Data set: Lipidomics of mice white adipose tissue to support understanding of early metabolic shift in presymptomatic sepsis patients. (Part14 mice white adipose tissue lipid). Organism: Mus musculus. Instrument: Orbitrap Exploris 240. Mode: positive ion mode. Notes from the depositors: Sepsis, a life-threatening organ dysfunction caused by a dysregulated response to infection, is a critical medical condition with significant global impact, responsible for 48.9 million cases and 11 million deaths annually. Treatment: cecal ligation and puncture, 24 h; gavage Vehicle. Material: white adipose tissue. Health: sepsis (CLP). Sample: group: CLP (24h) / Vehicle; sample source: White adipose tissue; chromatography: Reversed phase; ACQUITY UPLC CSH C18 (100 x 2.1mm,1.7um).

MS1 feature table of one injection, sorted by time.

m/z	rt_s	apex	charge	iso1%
695.559	859	1.1e6	1	48
643.503	859	8.7e5	-	-
671.502	859	8.1e5	-	-
838.692	860	1.5e6	-	-
1186.358	860	1.4e6	-	-
666.639	861	5.4e6	1	49
706.598	861	3.3e6	1	43
681.543	861	1.8e6	1	50
717.543	861	9.4e5	-	-
676.588	861	6.8e6	1	44
716.619	861	6.5e6	1	54
712.588	861	6.2e6	1	32
600.556	861	2.2e6	1	35
721.576	861	2.0e6	1	50
656.619	861	1.3e6	1	47
605.512	861	1.2e6	1	40
732.650	861	1.1e6	-	-
808.645	861	1.1e6	-	-
828.649	861	8.5e5	1	43
870.695	862	5.3e6	1	55
670.611	862	3.7e6	1	41
630.619	862	3.5e6	1	46
721.717	862	2.7e6	1	49
820.738	862	1.9e6	1	54
772.682	862	1.9e6	-	-
640.624	862	1.5e6	1	40
856.739	862	1.2e6	1	59
694.672	862	1.1e6	1	36
463.415	862	1.1e6	-	-
858.661	862	8.4e5	1	53
656.583	863	3.0e6	1	56
751.727	863	1.9e6	1	48
744.651	863	9.3e5	1	46
772.275	863	7.4e5	1	71
693.543	863	3.1e6	1	45
834.679	863	2.7e6	1	45
604.603	863	2.5e6	1	54
709.517	863	1.2e6	1	48
431.316	863	1.1e6	-	-
802.636	863	9.8e5	1	54
730.635	863	8.8e5	1	51
877.758	863	7.6e5	-	-
622.613	864	6.8e6	1	42
741.543	864	5.0e6	1	50
828.707	864	3.7e6	1	71
777.602	864	3.5e6	1	55
644.595	864	1.7e6	1	59
793.575	864	1.7e6	1	49
654.595	864	1.6e6	-	-
695.703	864	1.4e6	1	49
892.244	864	9.8e5	1	64
750.661	865	6.5e6	1	50
652.624	865	6.4e6	1	49
736.644	865	5.7e6	1	52
634.613	865	4.3e6	1	44
934.345	865	3.3e6	1	90
818.723	865	2.7e6	1	47
674.607	865	2.5e6	1	48
817.715	865	1.9e6	-	-
397.368	865	1.7e6	-	-
852.648	865	1.3e6	1	61
839.695	865	1.0e6	-	-
729.543	865	5.8e6	1	48
626.572	865	1.6e6	-	-
1206.293	865	1.5e6	1	112
1386.288	865	9.4e5	1	64
1262.356	865	8.2e5	1	119
860.676	866	3.3e6	1	57
702.603	866	2.3e6	1	52
796.646	866	2.0e6	1	47
1409.410	866	1.7e6	-	-
906.260	866	9.3e5	1	87
865.632	866	9.3e5	-	-
1057.276	867	2.9e6	1	95
1396.410	867	2.8e6	-	-
1056.276	867	2.5e6	-	-
852.707	867	1.4e6	1	64
1070.328	867	6.3e6	1	106
1410.417	867	4.5e6	1	106
1397.412	867	4.3e6	1	100
699.532	867	1.7e6	1	55
688.623	867	1.5e6	1	58
1369.165	867	1.2e6	1	105
1389.310	867	1.2e6	1	131
1369.603	867	1.1e6	-	-
489.430	867	9.5e5	1	38
1368.163	867	9.0e5	-	-
1369.560	867	8.2e5	-	-
832.680	867	7.9e5	-	-
1369.211	867	7.6e5	-	-
653.591	868	6.5e6	-	-
734.666	868	5.2e6	1	47
657.543	868	4.8e6	1	48
908.712	868	1.9e6	1	54
423.384	868	1.3e6	-	-
673.518	868	1.3e6	-	-
519.477	868	8.6e5	-	-
714.604	868	3.5e6	1	58
720.650	868	2.5e6	1	43
719.559	868	1.2e6	1	41
